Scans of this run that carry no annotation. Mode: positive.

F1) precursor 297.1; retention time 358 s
strong (>30%): 131.1 139.1 150.1 191.0 193.0 196.0 206.5 209.0 223.0 225.0 226.1 231.2 257.2 281.0

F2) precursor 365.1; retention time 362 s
strong (>30%): 365.1
medium (5-30%): 80.2 140.9 152.5 199.4 217.6 226.9 230.7 252.9 266.0 296.5 299.0 322.2 365.2

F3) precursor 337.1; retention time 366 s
strong (>30%): 337.1
medium (5-30%): 86.9 110.1 113.3 208.1 243.8 282.1 292.6 326.5 329.2 335.2 335.4 337.3
weak (<5%): 243.2

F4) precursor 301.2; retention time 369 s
strong (>30%): 299.1 301.2
medium (5-30%): 148.0 186.1 206.7 229.0 243.1 250.9 263.2 271.1 277.1 298.9 299.1 301.2

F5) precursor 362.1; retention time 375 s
strong (>30%): 140.1 149.1 215.1 226.9 239.0 250.1 259.1 287.8 291.1 293.2 294.2 342.1 342.7 361.8

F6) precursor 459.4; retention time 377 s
strong (>30%): 459.4
medium (5-30%): 105.0 260.6 297.3 302.1 304.9 305.9 371.5 436.9 454.8 456.9 457.1 459.3 459.4

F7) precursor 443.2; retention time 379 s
strong (>30%): 443.2
medium (5-30%): 180.6 265.6 380.0 383.1 387.1 388.1 393.0 440.6 441.1 443.3
weak (<5%): 127.2 405.8

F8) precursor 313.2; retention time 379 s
strong (>30%): 105.0 148.7 163.8 197.0 224.1 237.1 245.9 260.9 268.0 311.3 313.1 313.2
medium (5-30%): 251.1
weak (<5%): 111.3

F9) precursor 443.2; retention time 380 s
strong (>30%): 443.2
medium (5-30%): 238.0 242.4 272.9 327.2 335.1 351.1 375.3 384.3 385.2 400.7 416.4 438.2 441.3

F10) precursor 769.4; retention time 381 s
strong (>30%): 427.2
medium (5-30%): 227.0 325.2 362.9 365.1 403.9 428.3 578.8 609.1 618.1 632.1 658.1 663.5 769.6

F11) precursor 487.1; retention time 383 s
strong (>30%): 240.9 331.1 352.2 365.1 460.2 483.0 487.1
medium (5-30%): 211.0 264.9 291.9 316.9 339.9 426.1 487.2

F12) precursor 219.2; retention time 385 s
strong (>30%): 219.2
medium (5-30%): 114.1 175.1 178.9 181.6 188.1 203.1 217.1 217.2 219.0 219.1

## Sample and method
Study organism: Homo sapiens
Instrument: maXis
Study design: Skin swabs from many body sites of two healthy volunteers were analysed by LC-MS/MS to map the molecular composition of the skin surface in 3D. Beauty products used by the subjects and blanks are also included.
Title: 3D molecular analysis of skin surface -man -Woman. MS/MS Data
